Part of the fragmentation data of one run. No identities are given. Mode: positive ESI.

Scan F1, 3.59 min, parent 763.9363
763.9363 22 | 708.8971 5 | 708.3951 18 | 707.8940 37 | 707.3926 41 | 659.3641 4 | 658.8666 4 | 382.1662 4 | 362.1876 3 | 361.1852 24 | 360.1821 100 | 308.1847 4 | 264.1293 5 | 263.1244 29 | 212.1269 4 | 211.1251 20 | 195.0916 4 | 184.1319 3 | 183.1276 20 | 126.0271 5 | 86.0636 4 | 70.0294 7

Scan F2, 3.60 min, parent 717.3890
682.3944 7 | 607.3439 13 | 584.3251 22 | 583.3224 54 | 555.3275 7 | 509.2762 15 | 508.2729 50 | 480.2769 14 | 472.2861 7 | 455.2612 17 | 410.2046 15 | 409.2015 54 | 382.2094 7 | 381.2056 26 | 342.1717 13 | 310.1280 18 | 292.1160 7 | 246.1006 14 | 245.0971 100 | 197.1081 7 | 189.0659 7 | 169.1108 23

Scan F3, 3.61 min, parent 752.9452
751.4373 5 | 638.3509 4 | 459.2544 3 | 362.1883 4 | 361.1859 25 | 360.1825 100 | 264.1270 5 | 263.1244 33 | 211.1250 2 | 197.1080 2 | 195.0928 2

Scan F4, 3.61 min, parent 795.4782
795.4761 94 | 680.8957 28 | 680.3920 35 | 566.3161 29 | 496.2742 25 | 478.2613 29 | 441.3010 60 | 439.2500 43 | 421.2363 30 | 393.2415 50 | 326.1597 46 | 324.2178 25 | 308.1478 28 | 280.1519 65 | 231.1534 100 | 227.0855 33 | 211.1254 67 | 209.0730 32 | 199.0876 38 | 183.1279 48 | 169.1108 27 | 86.0633 48

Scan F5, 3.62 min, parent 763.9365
763.9352 24 | 708.8977 7 | 708.3951 20 | 707.8932 39 | 707.3921 44 | 658.8652 4 | 459.2524 3 | 382.1652 5 | 362.1879 4 | 361.1858 27 | 360.1822 100 | 308.1844 5 | 264.1271 5 | 263.1239 30 | 212.1293 3 | 211.1253 21 | 195.0917 5 | 183.1280 18 | 126.0270 7 | 120.0528 3 | 86.0634 5 | 70.0290 8

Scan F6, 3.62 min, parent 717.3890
607.3441 11 | 585.3294 8 | 584.3231 18 | 583.3243 40 | 509.2745 13 | 508.2711 43 | 480.2769 18 | 455.2597 16 | 410.2055 15 | 409.2016 49 | 381.2068 23 | 342.1704 10 | 310.1277 16 | 246.0976 12 | 245.0966 100 | 227.0853 8 | 197.1095 9 | 189.0659 41 | 169.1109 24 | 120.0523 14 | 86.0632 10 | 70.0293 13

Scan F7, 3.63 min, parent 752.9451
751.4371 5 | 638.3506 4 | 459.2554 3 | 409.2384 2 | 362.1885 4 | 361.1857 25 | 360.1825 100 | 308.1860 2 | 264.1270 6 | 263.1242 36 | 211.1257 3 | 197.1082 2 | 195.0927 2 | 126.0272 2 | 70.0295 3

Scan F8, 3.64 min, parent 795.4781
795.4774 90 | 680.8926 35 | 478.2625 32 | 441.2994 69 | 439.2491 49 | 421.2376 32 | 393.2410 51 | 360.1848 42 | 326.1598 70 | 308.1485 49 | 280.1517 80 | 231.1519 100 | 227.0872 58 | 211.1254 88 | 209.0729 51 | 199.0880 44 | 189.0650 61 | 183.1272 70 | 169.1106 36 | 120.0523 34 | 86.0635 74 | 70.0294 42

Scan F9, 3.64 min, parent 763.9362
763.9326 19 | 708.8945 5 | 708.3940 19 | 707.8933 33 | 707.3922 37 | 658.8674 4 | 382.1638 5 | 362.1883 4 | 361.1855 21 | 360.1829 100 | 308.1837 4 | 264.1271 5 | 263.1239 35 | 212.1287 4 | 211.1248 22 | 197.1078 3 | 195.0921 3 | 189.0661 7 | 183.1276 19 | 126.0278 4 | 86.0637 4 | 70.0295 10

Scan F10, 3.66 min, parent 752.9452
751.4343 5 | 638.3508 4 | 459.2541 3 | 409.2365 2 | 362.1887 3 | 361.1855 25 | 360.1826 100 | 308.1832 3 | 264.1269 6 | 263.1244 36 | 211.1248 3 | 197.1081 3 | 195.0924 3 | 183.1276 3 | 126.0273 2 | 70.0292 3

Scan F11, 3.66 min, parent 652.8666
607.3426 16 | 584.3257 28 | 583.3212 67 | 509.2753 20 | 508.2726 63 | 480.2775 21 | 472.2870 15 | 455.2602 45 | 427.2643 17 | 410.2040 29 | 409.2005 100 | 381.2061 59 | 342.1708 44 | 310.1285 31 | 292.1170 18 | 245.0998 27 | 227.0852 23 | 226.1006 17 | 197.1079 18 | 169.1103 52 | 120.0528 19 | 116.0415 39

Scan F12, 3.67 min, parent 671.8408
671.8396 100 | 633.3324 19 | 632.9976 21 | 624.3162 26 | 623.8130 64 | 623.3134 83 | 615.3043 12 | 614.8055 25 | 614.3069 14 | 601.8015 10 | 601.3060 21 | 600.8108 22 | 600.3079 25 | 559.2874 10 | 537.2834 10 | 536.7784 18 | 536.2778 25 | 479.7355 14 | 211.1241 20 | 183.1277 34 | 86.0631 12 | 70.0292 21

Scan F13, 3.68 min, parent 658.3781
638.3512 9 | 584.3229 12 | 583.3226 38 | 555.3283 7 | 472.2888 12 | 456.2618 8 | 455.2592 20 | 427.2649 10 | 358.2014 9 | 342.1721 23 | 308.1858 7 | 246.1010 13 | 245.0970 100 | 217.1163 8 | 211.1257 12 | 195.0922 8 | 183.1278 13 | 169.1126 10 | 129.0748 8 | 120.0525 20 | 86.0629 11 | 70.0296 17

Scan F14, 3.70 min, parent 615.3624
584.3260 30 | 583.3224 75 | 472.2873 32 | 456.2591 25 | 455.2599 79 | 427.2619 57 | 343.1753 31 | 342.1712 100 | 308.1834 25 | 263.1241 27 | 245.1131 54 | 227.0862 54 | 226.1017 31 | 217.1166 33 | 211.1243 32 | 197.1095 25 | 169.1112 53 | 126.0262 26 | 120.0522 72 | 116.0415 95 | 86.0637 57 | 70.0293 37

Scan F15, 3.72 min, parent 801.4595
681.4164 13 | 607.3122 17 | 551.2881 15 | 550.2855 38 | 438.2007 39 | 437.1976 100 | 410.2057 14 | 409.2010 67 | 360.1816 13 | 342.2276 85 | 339.1243 13 | 338.1240 64 | 310.2024 13 | 263.1250 17 | 211.1253 52 | 197.1080 22 | 189.0682 20 | 183.1286 40 | 169.1106 75 | 120.0522 13 | 86.0630 17 | 70.0294 23

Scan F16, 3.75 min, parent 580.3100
500.9509 17 | 500.2812 24 | 478.2259 14 | 424.2063 31 | 338.1227 19 | 263.1246 16 | 241.0656 14 | 231.1529 45 | 213.0683 22 | 197.1078 26 | 195.0562 26 | 169.1105 100 | 167.0586 19 | 118.0571 25 | 86.0631 61 | 72.0454 14 | 70.0293 42

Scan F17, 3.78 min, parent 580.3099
500.9537 15 | 500.2824 20 | 499.2400 15 | 478.2285 18 | 424.2057 27 | 338.1235 17 | 263.1229 27 | 241.0660 14 | 231.1528 32 | 213.0681 16 | 197.1081 22 | 195.0561 15 | 169.1109 100 | 167.0592 24 | 118.0578 29 | 86.0632 60 | 84.0109 19 | 70.0296 38

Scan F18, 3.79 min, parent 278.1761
278.1761 33 | 234.1187 9 | 233.1153 76 | 219.0941 10 | 218.0905 71 | 217.0827 11 | 206.0853 7 | 205.0813 57 | 204.0732 33 | 203.0658 31 | 193.0798 16 | 192.0707 24 | 191.0647 100 | 179.0633 38 | 178.0559 29 | 155.0612 41 | 141.0439 10 | 129.0424 25 | 117.0411 62 | 115.0249 13 | 105.0395 53 | 91.0218 46

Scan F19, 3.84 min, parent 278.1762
278.1759 30 | 234.1192 9 | 233.1149 67 | 219.0938 8 | 218.0906 69 | 217.0825 13 | 205.0811 56 | 204.0733 32 | 203.0660 36 | 193.0806 16 | 192.0707 24 | 191.0646 100 | 190.0567 8 | 179.0629 34 | 178.0557 32 | 155.0609 41 | 141.0441 8 | 129.0427 24 | 117.0410 68 | 115.0249 13 | 105.0394 57 | 91.0217 51

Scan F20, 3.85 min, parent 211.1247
211.1248 71 | 194.0990 8 | 184.1294 8 | 183.1272 44 | 166.1001 8 | 155.1314 21 | 155.0545 5 | 154.0486 100 | 153.0419 13 | 139.1051 5 | 138.1010 82 | 134.9997 7 | 125.0418 10 | 122.0544 6 | 114.0616 38 | 112.9600 6 | 109.0445 5 | 98.0291 50 | 86.0628 16 | 70.0289 43

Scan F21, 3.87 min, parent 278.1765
278.1762 28 | 234.1184 8 | 233.1151 60 | 219.0933 9 | 218.0906 71 | 217.0829 13 | 206.0853 8 | 205.0814 53 | 204.0730 26 | 203.0658 30 | 193.0798 13 | 192.0702 20 | 191.0648 100 | 179.0632 35 | 178.0553 31 | 155.0608 32 | 141.0438 9 | 129.0422 24 | 117.0408 69 | 115.0254 14 | 105.0393 54 | 91.0217 54

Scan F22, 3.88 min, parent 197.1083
197.1074 42 | 169.1111 29 | 155.0518 6 | 154.0489 100 | 153.0819 6 | 153.0433 11 | 150.9450 10 | 141.1120 6 | 137.0445 7 | 132.9312 8 | 126.0508 8 | 124.9916 11 | 124.0831 47 | 116.9794 7 | 111.9993 7 | 106.9795 5 | 100.0430 10 | 98.9429 21 | 98.0284 64 | 72.9008 9 | 72.0454 9 | 70.0294 37

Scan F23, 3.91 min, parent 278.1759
278.1753 33 | 234.1193 16 | 233.1149 75 | 219.0918 11 | 218.0897 83 | 205.0811 60 | 204.0718 29 | 203.0657 32 | 193.0796 19 | 192.0718 23 | 191.0647 100 | 190.0574 8 | 179.0629 31 | 178.0548 20 | 155.0612 43 | 141.0449 13 | 129.0420 29 | 117.0409 61 | 115.0244 9 | 105.0392 37 | 92.0261 9 | 91.0219 39

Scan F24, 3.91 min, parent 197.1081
197.1088 41 | 180.0802 6 | 169.1089 33 | 155.0540 13 | 154.0495 100 | 153.0419 12 | 152.0840 7 | 142.9296 6 | 141.1107 18 | 136.9915 6 | 125.0415 7 | 124.0849 38 | 116.9568 5 | 111.9968 5 | 100.0433 7 | 98.9455 14 | 98.0292 27 | 72.0460 13 | 70.0297 53

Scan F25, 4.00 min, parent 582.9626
559.0192 11 | 558.0184 16 | 377.1815 12 | 371.6837 14 | 326.1602 18 | 268.1113 11 | 266.1455 11 | 264.1273 22 | 263.1244 100 | 226.1400 23 | 223.0300 15 | 217.1157 11 | 197.1098 17 | 181.0746 14 | 169.1114 44 | 143.0545 13 | 130.9746 18 | 129.0750 31 | 127.0587 14 | 120.0525 23 | 110.0413 23 | 70.0297 30

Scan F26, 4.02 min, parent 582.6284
558.0151 31 | 526.2466 10 | 326.1617 14 | 266.1461 22 | 264.1264 13 | 263.1238 100 | 245.1132 14 | 226.1382 16 | 217.1136 16 | 209.0706 10 | 197.1076 18 | 185.0689 10 | 169.1109 17 | 166.0640 14 | 155.0578 12 | 136.0499 11 | 129.0738 35 | 120.0524 17 | 110.0417 22 | 102.0280 9 | 84.0465 13 | 70.0289 30

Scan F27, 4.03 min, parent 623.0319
623.0316 78 | 558.0147 33 | 541.0063 9 | 540.0034 100 | 477.9853 37 | 475.9883 22 | 457.9790 6 | 455.9827 20 | 415.9653 14 | 413.9704 14 | 395.9595 4 | 393.9631 25 | 373.9549 5 | 353.9461 5 | 351.9510 11 | 331.9431 13 | 329.9477 5 | 291.9246 4 | 290.9147 5 | 289.9297 8 | 269.9229 5 | 125.9644 5

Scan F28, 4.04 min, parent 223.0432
214.9665 3 | 210.9874 6 | 209.9920 6 | 208.9924 100 | 208.0127 8 | 207.0129 45 | 196.9558 7 | 192.9800 5 | 191.9806 4 | 190.9797 55 | 169.0091 6 | 167.0327 3 | 166.9995 5 | 164.9627 3 | 150.9997 5 | 148.9891 6 | 130.9744 10 | 112.9630 6 | 111.9999 3 | 98.9440 4 | 91.0242 3 | 73.0118 7

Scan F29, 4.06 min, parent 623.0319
623.0317 78 | 558.0147 32 | 541.0078 9 | 540.0035 100 | 477.9846 39 | 475.9888 23 | 457.9787 6 | 455.9825 21 | 415.9658 14 | 413.9704 16 | 393.9629 22 | 373.9558 5 | 353.9460 5 | 352.9354 4 | 351.9520 10 | 333.9388 5 | 331.9434 14 | 329.9485 4 | 290.9148 5 | 289.9305 8 | 287.9340 5 | 269.9225 6

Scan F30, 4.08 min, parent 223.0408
214.9691 13 | 210.9904 14 | 209.9911 13 | 208.9928 100 | 207.0132 58 | 196.9540 8 | 192.9761 6 | 191.9818 9 | 190.9800 64 | 169.0117 13 | 167.0014 6 | 150.9994 6 | 148.9899 5 | 130.9734 23 | 112.9617 6 | 100.9589 6 | 98.9416 5 | 73.0109 6

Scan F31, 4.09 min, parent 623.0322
623.0312 82 | 558.0151 32 | 541.0067 8 | 540.0037 100 | 477.9853 41 | 475.9900 25 | 457.9778 7 | 455.9822 21 | 415.9658 15 | 413.9705 16 | 393.9631 27 | 373.9548 5 | 353.9467 5 | 351.9504 11 | 333.9384 5 | 331.9433 15 | 291.9254 5 | 290.9144 5 | 289.9297 9 | 287.9355 5 | 269.9229 6 | 125.9637 5

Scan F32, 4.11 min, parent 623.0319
623.0312 80 | 558.0152 32 | 541.0054 9 | 540.0035 100 | 478.9841 4 | 477.9851 39 | 475.9880 24 | 457.9780 7 | 455.9823 23 | 415.9664 15 | 413.9698 17 | 393.9634 27 | 373.9560 6 | 353.9462 6 | 351.9504 9 | 331.9430 15 | 291.9245 5 | 290.9143 5 | 289.9305 9 | 287.9331 5 | 269.9222 5 | 125.9638 4

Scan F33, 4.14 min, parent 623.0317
623.0321 85 | 558.0148 34 | 541.0067 9 | 540.0042 100 | 477.9851 42 | 475.9885 26 | 457.9789 7 | 455.9822 23 | 415.9658 15 | 413.9706 16 | 393.9633 25 | 373.9558 5 | 353.9456 5 | 351.9502 9 | 333.9385 5 | 331.9430 13 | 291.9247 4 | 290.9144 5 | 289.9300 7 | 287.9347 5 | 269.9221 5 | 125.9639 4

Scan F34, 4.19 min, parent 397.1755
397.1772 100 | 166.9995 4 | 148.9855 6 | 130.9743 13 | 120.0512 4 | 112.9637 4 | 84.0120 4

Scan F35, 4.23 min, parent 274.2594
274.2589 100 | 256.2461 21 | 203.0648 5 | 191.0657 3 | 130.9742 4 | 117.0406 7 | 106.0562 10 | 105.0388 4 | 102.0608 4 | 88.0429 9

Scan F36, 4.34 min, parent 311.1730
309.1197 4 | 237.0940 14 | 210.1025 6 | 209.0981 100 | 191.0863 20 | 181.1001 5 | 163.0845 6 | 153.0290 16 | 149.0698 6 | 148.9869 6 | 135.0164 6 | 130.9737 5 | 125.0307 8 | 123.0539 4 | 111.0155 5

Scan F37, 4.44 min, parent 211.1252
211.1261 76 | 194.0966 12 | 183.1268 42 | 169.1117 6 | 155.1301 21 | 154.0501 100 | 153.0421 15 | 138.1007 55 | 130.9767 8 | 127.0586 16 | 126.0534 6 | 122.0558 9 | 114.0621 34 | 111.9988 7 | 110.0306 7 | 99.0299 8 | 98.9441 8 | 98.0284 89 | 86.0646 20 | 72.0093 18 | 71.0320 5 | 70.0294 80

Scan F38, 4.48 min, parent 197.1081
197.1067 18 | 195.0925 5 | 169.1111 20 | 154.0500 100 | 153.0401 17 | 141.1123 7 | 126.0528 7 | 124.0836 34 | 116.9593 5 | 100.0441 11 | 98.9438 7 | 98.0288 36 | 72.9024 5 | 72.0469 16 | 70.0300 29

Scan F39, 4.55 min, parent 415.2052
135.0537 11 | 133.0369 3 | 120.0600 14 | 119.0568 100 | 107.0555 14 | 105.0380 3 | 103.0227 2 | 91.0214 4

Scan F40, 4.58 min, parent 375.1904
375.1900 100 | 360.1883 5 | 359.1898 24 | 358.1866 94 | 345.1635 4 | 344.1658 15 | 343.1627 59 | 320.1296 2 | 319.1251 10 | 302.1202 6 | 287.0975 3 | 212.0639 2 | 211.0599 17 | 195.0634 4 | 179.0310 7 | 154.9911 4 | 138.9946 2

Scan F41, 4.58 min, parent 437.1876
437.1877 100 | 417.1811 1 | 416.1827 1 | 415.1847 5 | 399.1720 2 | 398.1771 6 | 397.1728 25 | 377.1859 1 | 376.1942 1 | 375.1894 3 | 371.6854 1 | 358.1875 1 | 304.1122 1 | 303.1077 3 | 226.1347 1 | 211.0572 1 | 168.9950 1 | 150.9834 1 | 148.9864 1 | 130.9751 1 | 129.0769 1 | 110.0404 1

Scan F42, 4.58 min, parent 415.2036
207.0537 2 | 135.0540 10 | 133.0362 2 | 130.9741 2 | 120.0604 17 | 119.0571 100 | 107.0562 9 | 91.0200 6

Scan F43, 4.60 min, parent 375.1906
375.1898 100 | 360.1877 7 | 359.1901 24 | 358.1864 98 | 345.1645 5 | 344.1669 20 | 343.1625 73 | 320.1272 3 | 319.1245 10 | 302.1207 9 | 287.0958 4 | 212.0640 4 | 211.0599 19 | 195.0627 5 | 194.0561 3 | 179.0305 12 | 154.9914 5 | 150.9937 2 | 149.0705 2 | 148.9876 2 | 130.9740 5 | 126.9934 3

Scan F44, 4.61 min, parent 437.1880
437.1860 100 | 415.1831 19 | 399.1689 9 | 398.1720 25 | 397.1714 92 | 223.0322 8 | 197.1029 6 | 148.9880 12 | 136.0511 8 | 130.9752 13 | 129.0739 7 | 119.0237 6 | 110.0414 20 | 84.0480 6 | 70.0285 11

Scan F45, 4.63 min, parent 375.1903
375.1902 94 | 360.1880 5 | 359.1891 23 | 358.1869 100 | 345.1632 3 | 344.1660 19 | 343.1627 74 | 319.1248 10 | 315.1315 3 | 302.1240 7 | 287.0988 3 | 212.0648 4 | 211.0592 17 | 195.0639 4 | 194.0558 3 | 179.0303 8 | 154.9907 6 | 138.9950 2 | 130.9744 3 | 126.9949 2

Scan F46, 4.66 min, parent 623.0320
623.0309 79 | 558.0148 32 | 541.0062 8 | 540.0039 100 | 477.9851 41 | 475.9889 25 | 457.9768 7 | 455.9824 22 | 415.9661 14 | 413.9699 16 | 395.9608 4 | 393.9628 26 | 373.9547 5 | 353.9464 5 | 351.9493 10 | 333.9390 5 | 331.9436 14 | 329.9472 5 | 291.9261 5 | 290.9154 5 | 289.9297 9 | 269.9224 5

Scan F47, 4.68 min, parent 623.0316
623.0320 80 | 558.0153 34 | 541.0063 10 | 540.0038 100 | 477.9850 41 | 475.9897 25 | 457.9786 6 | 455.9826 20 | 415.9664 15 | 413.9704 16 | 411.9731 4 | 395.9591 5 | 393.9628 25 | 353.9447 6 | 351.9510 10 | 333.9389 4 | 331.9430 13 | 329.9471 5 | 290.9146 4 | 289.9297 8 | 287.9348 5 | 269.9220 5

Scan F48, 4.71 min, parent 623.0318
623.0317 76 | 558.0150 32 | 541.0054 8 | 540.0039 100 | 477.9851 40 | 475.9904 24 | 457.9762 6 | 455.9828 21 | 415.9664 14 | 413.9704 16 | 395.9588 4 | 393.9620 24 | 353.9471 4 | 351.9507 10 | 333.9391 4 | 331.9430 14 | 329.9486 5 | 311.9356 4 | 290.9131 6 | 289.9307 8 | 269.9217 4 | 125.9640 4

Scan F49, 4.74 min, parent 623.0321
623.0316 77 | 558.0145 35 | 541.0066 9 | 540.0037 100 | 477.9846 38 | 475.9893 24 | 457.9786 6 | 455.9828 22 | 415.9662 13 | 413.9698 16 | 393.9630 24 | 353.9463 5 | 351.9500 10 | 333.9386 5 | 331.9430 14 | 329.9468 5 | 311.9355 5 | 290.9143 4 | 289.9303 7 | 274.9179 4 | 269.9229 5 | 125.9639 4

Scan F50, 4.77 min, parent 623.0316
623.0315 82 | 558.0146 34 | 541.0063 9 | 540.0032 100 | 477.9849 40 | 475.9894 24 | 457.9768 7 | 455.9815 22 | 415.9653 16 | 413.9703 16 | 395.9592 5 | 393.9628 23 | 373.9551 5 | 353.9467 5 | 351.9499 10 | 331.9428 12 | 329.9468 4 | 291.9259 4 | 290.9143 5 | 289.9295 8 | 269.9227 6 | 125.9639 5

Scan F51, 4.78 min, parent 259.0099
223.0350 6 | 168.9514 7 | 166.9982 28 | 148.9870 69 | 131.9783 5 | 130.9746 100 | 116.9584 11 | 112.9618 9 | 98.9441 13 | 82.9464 5

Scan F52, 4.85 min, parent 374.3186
374.3185 3 | 333.1585 2 | 257.2223 2 | 256.2185 18 | 255.2172 100 | 223.0319 3 | 167.0007 2 | 148.9872 8 | 130.9750 13 | 113.0294 2 | 112.9595 2 | 95.0518 2

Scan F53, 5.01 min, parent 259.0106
204.1189 6 | 166.9986 38 | 166.9537 5 | 148.9865 70 | 130.9744 100 | 116.9562 4 | 112.9617 13 | 98.9448 10

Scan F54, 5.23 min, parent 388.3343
388.3347 12 | 285.2573 4 | 284.2530 20 | 283.2502 100 | 150.0869 5 | 148.9880 3 | 133.0798 7 | 132.0755 69 | 130.9736 4 | 114.0622 12 | 88.0423 5

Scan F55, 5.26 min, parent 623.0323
623.0317 76 | 558.0151 32 | 541.0065 9 | 540.0038 100 | 477.9849 39 | 475.9897 25 | 457.9766 7 | 455.9821 21 | 415.9666 15 | 413.9701 17 | 395.9586 5 | 393.9622 26 | 373.9544 4 | 353.9454 5 | 351.9497 10 | 331.9431 15 | 291.9257 5 | 290.9147 5 | 289.9297 8 | 287.9345 5 | 269.9215 5 | 125.9635 5

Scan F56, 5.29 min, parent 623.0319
623.0310 87 | 558.0137 34 | 541.0044 10 | 540.0032 100 | 477.9851 40 | 475.9892 23 | 457.9784 7 | 455.9808 22 | 415.9662 16 | 413.9699 17 | 395.9591 4 | 393.9632 26 | 391.9684 4 | 353.9442 5 | 351.9507 10 | 331.9422 15 | 291.9267 4 | 290.9141 5 | 289.9299 7 | 287.9341 4 | 269.9206 5 | 125.9638 6

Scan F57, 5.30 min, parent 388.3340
388.3312 9 | 299.0503 28 | 284.2540 6 | 283.2479 65 | 283.0161 10 | 282.0381 5 | 281.0371 16 | 265.0032 10 | 227.0166 13 | 226.0248 13 | 225.0249 100 | 224.0451 14 | 223.0447 42 | 207.0143 26 | 167.0310 16 | 149.0194 14 | 132.0740 33 | 130.9755 7 | 114.0616 14

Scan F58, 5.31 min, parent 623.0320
623.0311 81 | 558.0141 33 | 541.0078 9 | 540.0042 100 | 477.9846 42 | 475.9893 26 | 457.9805 6 | 455.9825 20 | 415.9666 15 | 413.9700 15 | 393.9629 28 | 373.9575 5 | 353.9469 6 | 351.9500 10 | 333.9395 5 | 331.9426 13 | 329.9483 4 | 291.9248 5 | 290.9138 5 | 289.9304 8 | 287.9336 5 | 269.9227 5

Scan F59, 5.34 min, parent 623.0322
623.0319 79 | 558.0146 32 | 541.0067 9 | 540.0040 100 | 477.9849 39 | 475.9900 22 | 457.9779 7 | 455.9819 20 | 415.9651 14 | 413.9701 15 | 395.9593 4 | 393.9632 23 | 373.9547 6 | 351.9508 10 | 331.9430 12 | 329.9457 5 | 291.9254 4 | 290.9134 5 | 289.9298 8 | 287.9333 4 | 269.9224 5 | 125.9644 5

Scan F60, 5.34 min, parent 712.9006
530.2226 11 | 502.2253 11 | 418.1402 11 | 417.1369 53 | 399.1264 15 | 302.1031 42 | 300.1431 13 | 286.1296 8 | 284.1453 17 | 274.1079 12 | 258.0902 19 | 231.0624 100 | 229.0992 23 | 228.1563 8 | 203.0658 8 | 201.1044 23 | 199.1625 16 | 187.0494 12 | 173.1032 9 | 159.0673 9 | 129.0754 10 | 86.0638 34

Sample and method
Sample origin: Staphylococcus sp.
Acquired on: impact HD
Study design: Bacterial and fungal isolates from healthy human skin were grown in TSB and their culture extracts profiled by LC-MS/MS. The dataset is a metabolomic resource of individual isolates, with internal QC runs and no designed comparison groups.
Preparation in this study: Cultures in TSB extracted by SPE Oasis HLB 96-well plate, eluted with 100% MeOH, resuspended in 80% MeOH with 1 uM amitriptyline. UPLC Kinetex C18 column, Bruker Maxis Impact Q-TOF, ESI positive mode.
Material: culture extract of skin isolate
Setting: human skin isolate
Extract: SPE HLB, 100% MeOH elution
Medium: TSB
Data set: Human Skin Microbiome Isolates
